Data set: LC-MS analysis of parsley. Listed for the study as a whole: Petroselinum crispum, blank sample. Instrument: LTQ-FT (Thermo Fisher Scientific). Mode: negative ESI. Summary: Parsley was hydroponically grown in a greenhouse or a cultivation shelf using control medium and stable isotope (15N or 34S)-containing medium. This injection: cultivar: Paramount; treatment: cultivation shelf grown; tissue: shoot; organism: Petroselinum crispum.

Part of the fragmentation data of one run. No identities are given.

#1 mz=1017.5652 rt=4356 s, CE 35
strong (>30%): 997.0698 1000.5895 892.9539 978.8518 738.0536 533.3518
medium (5-30%): 794.3918

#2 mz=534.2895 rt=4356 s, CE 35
strong (>30%): 488.2818 498.2283
medium (5-30%): 248.9514 500.4167 462.3837 440.6727 266.9879 251.1591 486.1716 487.0184
weak (<5%): 448.2501 490.3422 320.2414 340.1754

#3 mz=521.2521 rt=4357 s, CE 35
strong (>30%): 505.3961 392.8378 325.2014 477.1325 494.7990 193.1378
medium (5-30%): 305.1976 220.0531 448.9378 509.3276 485.2890 249.0900

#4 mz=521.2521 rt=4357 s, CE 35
strong (>30%): 486.3378 452.2114 503.5061 395.0763 465.1429 262.2925 494.3875 478.8161
medium (5-30%): 484.3802

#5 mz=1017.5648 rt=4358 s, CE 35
strong (>30%): 959.5922 729.5308 925.4022 999.4080 306.2788 914.8407 617.3925 901.1265 659.3727 846.3804 865.5939 767.3191
medium (5-30%): 808.3994 946.0289

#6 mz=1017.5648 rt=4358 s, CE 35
strong (>30%): 975.8715 406.3575 510.3382 451.8226
medium (5-30%): 495.2503 1000.5354 630.4361 876.7982 972.4674 735.8452 887.4351 932.0494

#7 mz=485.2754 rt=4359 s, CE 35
strong (>30%): 249.1943 250.2314
medium (5-30%): 253.1557
weak (<5%): 235.0569 254.0709 469.7465

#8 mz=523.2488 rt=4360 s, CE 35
strong (>30%): 479.4507 297.0801 475.2748 193.0356 508.3190 349.1048 503.6668 386.4476
medium (5-30%): 399.4016 481.4370 311.2281 293.3643 505.1765 174.9226

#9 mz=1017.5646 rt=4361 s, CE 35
strong (>30%): 750.3976 786.5645 748.5106 973.2692 818.5038
medium (5-30%): 781.7966

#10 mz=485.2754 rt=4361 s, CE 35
strong (>30%): 249.1509 250.1972
medium (5-30%): 253.0965
weak (<5%): 254.1714 235.0514 205.2188

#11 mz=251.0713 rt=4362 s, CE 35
strong (>30%): 206.2339 222.9883 207.1962
medium (5-30%): 205.1700 222.0240 230.0745 208.0624 166.9209 196.0937 180.1326 233.0580
weak (<5%): 215.0635 146.1849 224.1271

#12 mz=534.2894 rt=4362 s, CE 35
strong (>30%): 488.1257 250.2100
medium (5-30%): 487.3582 251.2660 249.2035 486.0861 252.2765
weak (<5%): 254.0638 255.1178 498.3556 516.6198 253.2267 236.1541 502.2241

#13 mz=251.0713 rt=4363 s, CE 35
strong (>30%): 207.1629 208.0917 223.1978 222.2232
medium (5-30%): 232.2016 224.1729 209.0119 234.9814 195.0213 220.9458

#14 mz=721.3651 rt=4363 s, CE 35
strong (>30%): 675.3265
medium (5-30%): 397.3014
weak (<5%): 685.0773 544.8735 635.5200

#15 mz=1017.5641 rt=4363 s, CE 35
strong (>30%): 868.2264 757.5570 983.2808 947.7656 700.0683
medium (5-30%): 845.1876

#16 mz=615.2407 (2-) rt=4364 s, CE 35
strong (>30%): 469.2484 471.3244 597.2606 570.8448 513.2822 382.4277 307.1937
medium (5-30%): 427.2061 509.2509 199.0151 489.3743 587.2879 293.1732 554.6058

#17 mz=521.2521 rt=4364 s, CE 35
strong (>30%): 387.0604 496.3500 514.5872 415.1644
medium (5-30%): 429.4364 367.2847 466.4490 484.5732 460.3235

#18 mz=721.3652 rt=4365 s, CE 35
strong (>30%): 675.3110
medium (5-30%): 397.2480
weak (<5%): 625.2812 674.6758 469.3500 584.7308 703.4103

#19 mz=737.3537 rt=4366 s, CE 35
strong (>30%): 251.1520
medium (5-30%): 559.1652 576.0851 693.0555 371.3015 512.8234 325.3304 719.4399
weak (<5%): 447.2345 537.4700 697.0086 486.1686 690.2975 705.5250

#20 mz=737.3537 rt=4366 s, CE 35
strong (>30%): 251.0461 720.4194
medium (5-30%): 637.3930 662.4517 660.1685 252.2013 719.2596 550.2131 673.4988 694.2785 630.4096 394.4399 678.3167 692.7766

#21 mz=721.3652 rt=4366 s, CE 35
strong (>30%): 675.2441 676.3788
medium (5-30%): 397.3164
weak (<5%): 398.1957

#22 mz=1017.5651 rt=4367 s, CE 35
strong (>30%): 956.9960 773.6895 973.2064 742.5580
medium (5-30%): 691.4471 825.2981 898.5433 711.1248 321.3857 833.8179 956.0068 667.3438

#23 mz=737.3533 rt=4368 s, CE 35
strong (>30%): 251.1312
medium (5-30%): 719.1589 701.3982
weak (<5%): 647.7411 693.7782 400.9608 535.4034

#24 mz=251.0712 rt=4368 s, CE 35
strong (>30%): 251.0681
medium (5-30%): 223.2195 209.0160 207.1279 224.1653 208.0237 222.0568
weak (<5%): 210.2005 195.1927 180.1659 206.1769 149.0576 117.9575 180.7832

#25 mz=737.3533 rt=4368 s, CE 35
strong (>30%): 251.0137 252.1528
medium (5-30%): 382.9564 549.2438 469.2473 349.0688
weak (<5%): 503.2061 648.4859 708.1446 413.9534

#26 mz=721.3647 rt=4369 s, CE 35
strong (>30%): 675.2325 676.3442
medium (5-30%): 397.3298 398.2671
weak (<5%): 391.1824 630.8360 686.7334 485.3398 415.3114 641.3987 662.4940

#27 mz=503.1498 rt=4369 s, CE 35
strong (>30%): 251.2207
medium (5-30%): 457.3228 418.1947 422.2906 387.0795 441.3407 415.1922 488.4350 485.4645 403.0983 467.0645 471.3958 489.3884 405.3953

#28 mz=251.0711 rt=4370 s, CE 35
strong (>30%): 208.1495 223.1480 224.1012 209.0835
medium (5-30%): 207.1410 221.9871 180.2027 210.1616 147.0053 130.1293 192.1904
weak (<5%): 168.1641 237.2934 160.9717

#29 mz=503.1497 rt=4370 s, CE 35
strong (>30%): 251.1349
medium (5-30%): 418.2356 387.1152 459.4811 457.3177 460.3164 288.2351 419.2284 415.2040 471.1801 283.0196 489.2318 456.3203 484.8386

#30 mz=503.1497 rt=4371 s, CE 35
strong (>30%): 252.0844 251.1611 468.2469
medium (5-30%): 486.1249 460.2245 487.0852 460.9002 458.4507 463.2046 267.9904 472.1460 388.2259 375.4257 291.9175

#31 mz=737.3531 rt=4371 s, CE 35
strong (>30%): 251.1465 721.2395 631.2884 685.4813 251.9776
medium (5-30%): 489.0014 439.2392 433.3123 407.4759 593.3575 486.4909 649.4514 421.3528 579.3091

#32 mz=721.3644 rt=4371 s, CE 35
strong (>30%): 676.1534 677.2707
medium (5-30%): 415.7309 397.2661 470.9312
weak (<5%): 655.5203 705.4017 378.4199 430.8718 416.7544 530.5573 469.4857 687.5880 623.3437

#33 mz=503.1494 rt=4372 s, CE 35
strong (>30%): 252.1467 251.1886
medium (5-30%): 468.3064 457.4323 458.1061 459.4554 388.0450 472.6615 487.2435 460.6706 404.0861 441.5372 231.1028 419.3013

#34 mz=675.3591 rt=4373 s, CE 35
strong (>30%): 397.2255 415.2569
medium (5-30%): 235.0982
weak (<5%): 305.1387 253.1630 277.2021 287.0298 323.1238 653.3580

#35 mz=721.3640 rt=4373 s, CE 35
strong (>30%): 677.2645 676.1631
medium (5-30%): 397.9624 398.9545 679.3860 286.9413 470.2324 393.1533
weak (<5%): 685.5378 705.5330 627.5247 695.3887 471.3124 397.2278

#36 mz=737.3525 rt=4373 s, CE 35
strong (>30%): 720.8087 252.1409 620.1219 355.3528
medium (5-30%): 693.1323 252.9067 649.1117 707.3116 722.4774 721.6166 701.1463 653.6237 537.5119 695.9334

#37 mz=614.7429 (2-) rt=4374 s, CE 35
strong (>30%): 469.1606 471.1870 571.4392 557.3422 427.1212 481.2000 597.3681 425.1693 451.4664 367.2897 446.1393 450.8587 246.8354 297.4525

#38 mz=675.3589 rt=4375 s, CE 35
strong (>30%): 397.2050
medium (5-30%): 415.2991 235.0847 277.2921 305.1206
weak (<5%): 287.0633

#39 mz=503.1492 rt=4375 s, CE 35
strong (>30%): 252.0732 461.3537 458.7538 251.1233 487.3423
medium (5-30%): 253.0766 469.3000 371.1972 399.4879 317.3056 321.1685 233.1831 315.3246 477.4509

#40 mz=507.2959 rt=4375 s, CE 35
strong (>30%): 433.3571 415.4431
medium (5-30%): 144.9547

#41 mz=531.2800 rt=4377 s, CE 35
strong (>30%): 485.0741 249.3346
medium (5-30%): 253.1431

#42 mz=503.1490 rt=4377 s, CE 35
strong (>30%): 370.2244 250.9893 487.1078 433.1969 421.6790 459.1531 369.3274 436.0242 436.9216 244.1500 252.1815 253.1209 468.3802 291.3164

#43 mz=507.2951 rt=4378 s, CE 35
strong (>30%): 433.3228 415.3335
medium (5-30%): 144.9798

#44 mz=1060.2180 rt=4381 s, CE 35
strong (>30%): 809.2451

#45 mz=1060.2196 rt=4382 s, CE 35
strong (>30%): 809.2438

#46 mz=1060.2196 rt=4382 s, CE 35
strong (>30%): 809.2617 810.2416

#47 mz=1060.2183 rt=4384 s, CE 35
strong (>30%): 809.2703 810.2395

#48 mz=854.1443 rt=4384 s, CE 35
strong (>30%): 809.2594 603.1743 558.2257
medium (5-30%): 559.2094
weak (<5%): 810.2943

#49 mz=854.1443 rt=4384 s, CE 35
strong (>30%): 809.2281 603.1259 810.2686 559.1757 558.2339 604.1085
medium (5-30%): 560.3401
weak (<5%): 811.0195

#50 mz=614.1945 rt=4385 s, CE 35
strong (>30%): 570.1945 472.7357 537.4928 542.3915 586.5394 520.5523 568.3447 553.1450 301.0813 385.2392 361.3378 596.4255
medium (5-30%): 569.5229 441.2928

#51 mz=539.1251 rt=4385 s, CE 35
strong (>30%): 521.0945 481.3738
medium (5-30%): 520.4206 432.3127 293.2344 455.0338 411.6888 337.3763 495.0151 464.5331 281.2156 435.3875 325.3652 511.2668

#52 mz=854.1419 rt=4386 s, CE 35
strong (>30%): 809.2075 603.2089 558.1852 559.1935
medium (5-30%): 602.5776
weak (<5%): 810.2405

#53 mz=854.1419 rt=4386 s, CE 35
strong (>30%): 603.0960 809.2567 810.2442 559.2366 558.2573 604.1948
medium (5-30%): 560.1950

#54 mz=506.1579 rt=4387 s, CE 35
strong (>30%): 438.0310 253.1931 252.2101 251.2157 459.1659 487.8237
medium (5-30%): 312.3209 380.6592 491.2533 385.3084 469.4829 408.4374 460.3763 254.2355

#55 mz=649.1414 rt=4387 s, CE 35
strong (>30%): 559.2652 605.2949
medium (5-30%): 397.9774 604.2039 353.1388 397.0181 319.2396 632.4040
weak (<5%): 630.5325 354.0216 627.3384 379.1634 558.1608 295.1014

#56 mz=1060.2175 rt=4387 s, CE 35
strong (>30%): 810.2655 811.2277
medium (5-30%): 809.2599

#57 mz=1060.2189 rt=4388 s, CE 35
strong (>30%): 810.2504 811.2422
medium (5-30%): 809.2715

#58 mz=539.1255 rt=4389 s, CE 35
strong (>30%): 520.3359 521.4247 425.2256 476.2340 430.9387
medium (5-30%): 375.9966 339.3807 349.1534 493.3499 457.3383 459.1723 481.2394 423.2242 507.4787

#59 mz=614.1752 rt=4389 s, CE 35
strong (>30%): 569.6617 251.2465 570.3300 538.0607 537.1609 453.3341 596.4188 571.2825 459.2988 470.0517
medium (5-30%): 353.3669 428.1093 354.1462 581.5856

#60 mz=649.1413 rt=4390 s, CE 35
strong (>30%): 559.1567 605.2906
medium (5-30%): 397.9582 558.2354 397.0034 604.1459 353.0711 631.1573
weak (<5%): 349.2785 602.6911 251.1304 407.3345 391.3367 310.1108

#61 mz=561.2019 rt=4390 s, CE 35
strong (>30%): 529.1043 515.1378 543.0222 252.2425 525.0555 533.2153 487.3456 543.6317 500.7001 546.1212 345.2335
medium (5-30%): 431.3070 290.9022 209.2116

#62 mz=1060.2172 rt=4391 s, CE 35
strong (>30%): 810.2760 811.2772 809.4573

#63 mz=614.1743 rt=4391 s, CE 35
strong (>30%): 529.7550 570.2110 485.2990 569.4600 585.4686 507.3522 527.4128 341.2800 553.6158 596.5069 361.1296 277.1431 591.3130 496.4406

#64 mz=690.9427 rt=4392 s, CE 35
strong (>30%): 455.3282 672.1345 646.1751 603.6169 672.9115
medium (5-30%): 662.3332 425.4437 675.9377 505.9800 439.1604 437.1964 380.1819 611.4481 500.4352

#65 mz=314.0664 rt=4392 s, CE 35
strong (>30%): 295.2014 269.2615 296.1952
medium (5-30%): 293.2391 268.0684 277.2735 226.0754 184.1947 181.1407 286.2596 171.0616 185.1382 298.2491 183.0107

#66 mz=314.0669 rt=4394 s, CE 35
strong (>30%): 295.2294 269.1209 296.3533
medium (5-30%): 183.0969 285.2769 267.1767 161.1956 213.1968 156.9564 185.1871 225.2391 298.2771 155.1646 127.0779

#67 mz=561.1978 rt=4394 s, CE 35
strong (>30%): 517.7920 501.3516 453.2160 543.4186 251.1131 481.6840 542.5446 290.0212 559.1837 516.6560 524.6431 499.4183 276.9166 467.0112

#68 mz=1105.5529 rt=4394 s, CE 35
strong (>30%): 1086.1443 809.3169
medium (5-30%): 635.3883 1016.8086 943.2007 659.3781 1058.9562 742.4836 1034.8816 1087.7958 329.3105 1019.1514
weak (<5%): 744.3376 969.7297

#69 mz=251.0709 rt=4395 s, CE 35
strong (>30%): 208.1294 207.1198 223.1738 222.2112 224.2056
medium (5-30%): 209.2118 193.2105 180.0048 195.1450 179.0303
weak (<5%): 206.0037 105.0011

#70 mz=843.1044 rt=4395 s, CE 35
strong (>30%): 593.1393

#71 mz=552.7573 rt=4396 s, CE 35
strong (>30%): 405.0997 425.0134 525.5613 410.7790 505.7294 251.1343 508.3714 524.7371 366.3143 491.5475
medium (5-30%): 437.3823 521.3922 451.4657 337.1843

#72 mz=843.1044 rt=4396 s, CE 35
strong (>30%): 593.1561 594.2507

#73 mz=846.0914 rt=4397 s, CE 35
strong (>30%): 595.1861 594.1667 593.2166

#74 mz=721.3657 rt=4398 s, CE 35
strong (>30%): 675.1966
medium (5-30%): 676.1685 397.3655 469.2924 625.6512 701.9041 633.6804
weak (<5%): 575.3924 699.4215 627.3927 703.5726 653.3239 255.2016 619.9604

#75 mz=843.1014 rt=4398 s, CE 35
strong (>30%): 593.1313
medium (5-30%): 592.5272

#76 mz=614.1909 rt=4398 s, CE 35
strong (>30%): 570.5324 361.2595 596.5934 431.2086 251.3082 205.0558 569.4354 552.4485 516.5859 560.8548 415.3478 442.0350 210.2685 575.0577

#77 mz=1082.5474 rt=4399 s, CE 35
strong (>30%): 775.7665 306.1668 1064.6532 850.4728 830.1943 752.4990 953.5477 1054.0709 833.6270
medium (5-30%): 1038.5105 868.1399 831.5819 935.4099

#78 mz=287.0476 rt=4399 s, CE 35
strong (>30%): 251.1545 271.1856
medium (5-30%): 245.2896 253.2722 247.2229 175.0445 244.2191
weak (<5%): 227.1323 260.7554 231.0484 202.9509

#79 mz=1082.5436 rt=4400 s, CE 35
strong (>30%): 306.2991 1064.6760
medium (5-30%): 938.8265 1038.6887 1039.9170 1004.5547 1024.4985 633.1681 1059.7610 994.5701 808.2626
weak (<5%): 953.7257

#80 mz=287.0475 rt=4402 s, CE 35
strong (>30%): 251.1882 271.1863 245.2331
medium (5-30%): 227.2391 253.2910 261.3016
weak (<5%): 175.0037 229.0898 274.2651 233.1525 124.9870 126.9057 217.2345 147.0942

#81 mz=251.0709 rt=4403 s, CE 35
strong (>30%): 223.0870 208.0913 207.1687 224.1835 222.2097
medium (5-30%): 209.0305 178.8538 209.8824 181.0471 225.1607 237.9945 196.1093
weak (<5%): 180.0591 143.9788

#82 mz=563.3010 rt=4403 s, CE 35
strong (>30%): 269.0634
medium (5-30%): 431.2253 270.1439 311.0900
weak (<5%): 443.1010 467.2173

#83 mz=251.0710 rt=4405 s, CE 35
strong (>30%): 208.1202 224.0949 209.0129 223.1733 207.1515
medium (5-30%): 222.1709 210.2238 179.0132
weak (<5%): 225.0506 193.1954 235.0226 139.9701 174.9749 150.1266

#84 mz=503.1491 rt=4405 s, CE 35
strong (>30%): 252.1626 251.1783 468.3549 458.3144 485.1078
medium (5-30%): 457.3872 486.1739 474.4606 487.1263 472.2405 431.1003 206.1802 430.3366 478.1620

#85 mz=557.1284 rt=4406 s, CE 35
strong (>30%): 513.1668
weak (<5%): 539.1083 423.3002 335.7178 543.4457 541.2863

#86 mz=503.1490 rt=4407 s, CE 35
strong (>30%): 252.0591 250.9767 472.3561 458.1562
medium (5-30%): 457.0958 367.4447 466.5435 207.0977 443.1188 471.1641 440.2137 468.2187 489.9612 387.1581

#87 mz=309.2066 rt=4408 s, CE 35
strong (>30%): 291.2195
medium (5-30%): 171.0495 273.3147 209.1942 201.1776 239.1164 195.1263 183.0369 265.2416
weak (<5%): 247.1921 221.1393 213.1094 251.2010 263.2302

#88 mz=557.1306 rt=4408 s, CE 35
strong (>30%): 513.2249
medium (5-30%): 539.4512
weak (<5%): 520.7674 349.1921 525.4600 541.5336 494.5587 423.4556

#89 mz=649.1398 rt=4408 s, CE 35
strong (>30%): 606.2471
medium (5-30%): 604.2340 596.3881 255.0664 445.0031 336.2662 588.5845 626.8583 448.2941 578.0668 401.8878 632.2355 403.0427 495.9941

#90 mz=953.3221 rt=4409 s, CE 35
strong (>30%): 757.2945 777.2594 597.4017 935.2090
medium (5-30%): 905.3040 581.3646 811.4199 829.3672 401.1447 400.2529 759.4280 547.2751 909.1320 622.4521

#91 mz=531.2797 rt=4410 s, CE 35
strong (>30%): 485.0957 249.2734
medium (5-30%): 252.9746 496.1400 495.1043 513.4537
weak (<5%): 169.1884 499.0500 323.3254 389.3286 358.9164 313.1631 235.2636 329.2745
